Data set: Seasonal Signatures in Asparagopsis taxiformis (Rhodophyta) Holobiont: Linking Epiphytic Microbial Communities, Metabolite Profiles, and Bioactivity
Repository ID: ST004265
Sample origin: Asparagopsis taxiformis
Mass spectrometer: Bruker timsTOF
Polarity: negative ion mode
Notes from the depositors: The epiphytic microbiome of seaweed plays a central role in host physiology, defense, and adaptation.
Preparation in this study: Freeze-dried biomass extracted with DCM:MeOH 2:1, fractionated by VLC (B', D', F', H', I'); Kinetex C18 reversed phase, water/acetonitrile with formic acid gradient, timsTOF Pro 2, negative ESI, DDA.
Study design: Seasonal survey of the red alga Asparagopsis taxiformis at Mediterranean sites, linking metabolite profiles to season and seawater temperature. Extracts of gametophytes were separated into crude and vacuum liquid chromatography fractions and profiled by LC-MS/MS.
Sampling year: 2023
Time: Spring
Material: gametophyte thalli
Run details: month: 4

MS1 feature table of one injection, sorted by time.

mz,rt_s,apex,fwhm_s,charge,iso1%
821.6480,654,5.2e3,47,1,65
193.0879,654,5.1e3,7,-,-
669.4117,654,5.1e3,9,1,33
705.5820,654,4.9e3,42,-,-
850.5078,654,3.9e3,47,-,-
837.4948,654,3.9e3,23,1,47
727.4188,654,3.6e3,16,-,-
835.4956,654,3.4e3,27,1,45
241.0753,654,3.3e3,70,-,-
479.3062,654,3.2e3,58,-,-
804.5023,654,3.0e3,39,1,53
357.3203,654,3.0e3,45,-,-
561.4393,654,2.4e3,75,-,-
484.2099,654,2.3e3,7,-,-
732.3320,654,2.1e3,25,-,-
695.3937,654,1.9e3,14,-,-
365.2194,654,1.8e3,44,-,-
746.3477,654,1.8e3,23,-,-
1026.5762,654,1.5e3,12,-,-
540.3300,654,1.5e3,14,-,-
739.4770,654,1.4e3,20,-,-
297.2446,654,1.4e3,18,-,-
569.2843,654,1.3e3,16,-,-
499.3437,656,5.8e3,22,1,31
678.4527,656,4.3e3,53,-,-
501.4160,656,3.4e3,66,1,46
759.6187,656,3.4e3,66,-,-
840.4788,656,3.2e3,47,1,54
731.4426,656,3.0e3,50,-,-
525.1254,656,2.3e3,10,-,-
121.0297,656,1.7e3,53,-,-
757.4294,656,1.7e3,12,-,-
556.2691,656,1.4e3,18,-,-
725.4413,658,5.3e3,16,1,53
162.8414,658,4.5e3,6,-,-
523.1264,658,4.4e3,12,-,-
158.8453,658,4.1e3,6,-,-
313.0798,658,3.9e3,8,-,-
572.3612,658,3.3e3,6,-,-
521.1281,658,2.8e3,12,-,-
497.3284,658,2.5e3,12,-,-
475.3457,658,1.8e3,28,-,-
526.3139,658,1.7e3,45,-,-
645.5136,658,1.3e3,28,-,-
536.4093,659,5.7e3,60,-,-
374.6719,659,5.5e3,6,-,-
370.6759,659,5.5e3,6,-,-
695.4747,659,4.5e3,5,-,-
491.3747,659,3.7e3,12,-,-
459.3491,659,3.3e3,6,-,-
501.2242,659,2.9e3,6,-,-
735.5287,659,2.9e3,53,1,63
765.5568,659,2.2e3,42,-,-
505.3897,659,1.7e3,18,-,-
644.5759,659,1.6e3,36,-,-
343.2681,659,1.4e3,41,-,-
605.4471,659,1.3e3,29,-,-
757.5280,659,1.3e3,18,-,-
696.6166,659,1.3e3,12,-,-
447.3484,661,5.7e3,8,-,-
161.1007,661,5.5e3,53,-,-
127.0016,661,3.8e3,51,-,-
403.3257,661,3.5e3,81,-,-
760.6220,661,2.3e3,60,-,-
290.7765,661,1.6e3,30,-,-
977.7702,661,1.4e3,10,-,-
764.5808,661,1.3e3,19,-,-
411.3849,662,5.0e3,7,-,-
549.3846,662,4.9e3,74,1,44
723.4558,662,4.6e3,75,-,-
437.3644,662,4.5e3,7,-,-
351.2039,662,4.2e3,120,-,-
466.0342,662,4.1e3,9,-,-
525.3117,662,3.7e3,72,-,-
262.8216,662,2.8e3,12,-,-
141.0174,662,2.6e3,60,-,-
653.5376,662,2.1e3,47,-,-
845.6380,662,2.0e3,45,1,69
311.1181,662,2.0e3,79,-,-
591.4314,662,1.5e3,39,-,-
497.1102,662,1.4e3,7,-,-
130.9445,662,1.3e3,18,-,-
742.6543,662,1.2e3,19,-,-
653.3582,662,1.1e3,10,-,-
597.3692,664,5.8e3,57,-,-
328.2868,664,5.4e3,12,-,-
729.6276,664,4.6e3,51,-,-
775.5380,664,4.6e3,11,1,57
182.9891,664,4.3e3,184,-,-
535.1626,664,3.9e3,7,-,-
352.2866,664,3.4e3,9,-,-
264.8202,664,2.3e3,11,-,-
702.5449,664,2.2e3,70,-,-
419.3529,664,2.0e3,10,-,-
755.4269,664,1.8e3,32,-,-
236.1060,664,1.5e3,30,-,-
735.3130,664,1.4e3,9,-,-
669.6070,664,1.3e3,34,-,-
744.6287,664,1.1e3,19,-,-
174.8413,666,3.6e3,53,-,-
580.3062,666,3.4e3,9,-,-
763.5801,666,2.7e3,66,-,-
411.1706,666,1.9e3,103,-,-
171.1028,666,1.7e3,24,-,-
754.6578,666,1.6e3,23,-,-
325.1857,666,1.5e3,27,-,-
652.5531,666,1.4e3,10,-,-
102.9573,666,1.2e3,14,-,-
527.3388,668,5.8e3,7,-,-
260.8412,668,5.1e3,8,-,-
264.8371,668,4.6e3,8,-,-
163.0768,668,4.0e3,12,-,-
828.5935,668,3.9e3,30,1,44
665.1894,668,3.5e3,7,-,-
367.3004,668,2.1e3,26,-,-
599.2970,668,2.0e3,21,-,-
100.9340,668,1.9e3,136,-,-
725.4530,668,1.8e3,16,-,-
702.3066,668,1.7e3,24,-,-
606.5475,668,1.6e3,15,-,-
196.9108,668,1.5e3,23,-,-
841.6060,670,5.1e3,49,1,59
242.7906,670,5.0e3,8,-,-
740.6416,670,4.4e3,29,-,-
240.7926,670,4.4e3,8,-,-
276.8552,670,4.1e3,8,-,-
507.3700,670,3.0e3,14,-,-
642.5262,670,1.3e3,10,-,-
741.4357,670,1.3e3,9,-,-
708.6518,670,1.2e3,15,-,-
691.5813,671,2.9e3,68,-,-
787.3397,671,2.8e3,7,-,-
785.3402,671,2.4e3,6,-,-
641.4592,671,1.1e3,12,-,-
343.0211,673,4.8e3,6,-,-
983.4162,673,1.6e3,6,-,-
621.4387,674,4.4e3,7,-,-
741.6453,674,2.3e3,36,-,-
819.5632,674,1.8e3,49,-,-
487.2693,674,1.3e3,23,-,-
477.2922,677,5.2e3,6,-,-
817.5617,677,3.5e3,39,-,-
651.4022,680,3.7e3,6,-,-
215.0721,680,3.0e3,14,-,-
465.3386,680,2.4e3,12,-,-
353.3436,683,2.8e3,9,-,-
298.2397,683,2.3e3,6,-,-
495.3236,683,2.2e3,17,-,-
363.3279,685,4.0e3,10,-,-
703.3004,685,1.9e3,9,-,-
476.2773,686,6.0e3,13,1,31
496.2829,686,4.2e3,14,-,-
391.0218,686,3.4e3,12,-,-
405.0374,686,2.9e3,10,-,-
332.2976,686,2.2e3,9,-,-
305.0036,686,1.6e3,7,-,-
456.2701,688,1.4e3,10,-,-
466.1387,689,2.5e3,7,-,-
709.4077,689,2.1e3,7,-,-
325.3119,689,2.0e3,70,-,-
367.1622,689,1.3e3,10,-,-
591.4639,691,5.7e3,14,1,37
605.4800,691,2.5e3,22,-,-
294.1802,691,1.4e3,20,-,-
607.4590,691,1.1e3,15,-,-
599.2348,692,1.7e3,5,-,-
597.2354,694,1.3e3,5,-,-
116.8934,695,2.4e3,6,-,-
234.9213,695,2.1e3,12,-,-
114.8958,695,1.8e3,7,-,-
314.8941,696,2.4e3,14,-,-
100.9337,697,1.4e3,12,-,-
316.8904,698,2.9e3,13,-,-
174.9543,698,2.1e3,19,-,-
156.9437,698,2.0e3,13,-,-
138.8754,698,1.6e3,21,-,-
154.9478,699,3.9e3,21,-,-
376.8571,700,4.6e3,11,1,30
172.9584,700,3.9e3,26,-,-
298.8798,700,2.2e3,9,-,-
100.9681,700,2.2e3,13,-,-
184.8638,700,1.2e3,5,-,-
237.9165,701,5.9e3,12,-,-
318.8861,701,5.1e3,9,-,-
180.9413,701,3.2e3,12,-,-
134.8950,701,2.7e3,28,-,-
374.8609,701,2.5e3,11,-,-
320.8820,701,2.2e3,5,-,-
290.9045,701,1.5e3,10,-,-
300.8754,701,1.5e3,5,-,-
118.9191,701,1.4e3,9,-,-
256.9238,701,1.2e3,4,-,-
240.9087,703,4.1e3,15,-,-
525.2120,703,1.7e3,9,-,-
380.8487,703,1.5e3,4,-,-
178.9454,704,4.9e3,14,-,-
239.9123,704,2.7e3,12,-,-
158.9388,705,2.0e3,14,-,-
382.8419,705,1.3e3,6,-,-
176.9498,706,4.3e3,20,-,-
